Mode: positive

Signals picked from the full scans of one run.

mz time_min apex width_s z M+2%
539.510 17.76 1.4e2 9 - -
540.532 17.76 1.4e2 12 - -
525.504 17.76 1.4e2 9 - -
553.441 17.76 1.4e2 5 - -
526.515 17.76 1.1e2 3 - -
697.587 17.76 1.1e2 4 - -
685.197 17.76 9.2e1 5 - -
987.835 17.76 7.2e1 6 - -
434.361 17.76 6.9e1 5 - -
1047.882 17.76 6.7e1 4 - -
999.849 17.76 6.2e1 7 - -
1055.917 17.76 6.1e1 5 - -
995.844 17.76 5.9e1 6 - -
935.755 17.76 5.8e1 4 - -
957.816 17.76 5.4e1 6 - -
672.584 17.77 1.6e2 5 - -
608.598 17.77 1.6e2 5 - -
431.329 17.77 1.3e2 20 - -
525.408 17.77 1.3e2 4 - -
630.573 17.77 1.3e2 6 - -
335.277 17.77 1.2e2 4 - -
423.353 17.77 1.2e2 17 - -
595.581 17.77 1.2e2 4 - -
512.505 17.77 1.1e2 4 - -
740.636 17.77 1.1e2 6 - -
652.544 17.77 9.1e1 4 - -
951.784 17.77 6.0e1 9 - -
1021.865 17.77 5.9e1 7 - -
657.550 17.77 1.5e2 3 - -
516.430 17.77 1.4e2 18 - -
497.463 17.77 1.3e2 10 - -
217.103 17.77 1.0e2 43 - -
696.591 17.77 9.6e1 5 - -
725.619 17.77 9.1e1 4 - -
322.291 17.77 6.7e1 3 - -
1017.854 17.77 6.5e1 3 - -
1025.882 17.77 6.3e1 2 - -
367.310 17.77 6.0e1 4 - -
1067.913 17.77 5.7e1 4 - -
421.347 17.78 1.7e2 4 - -
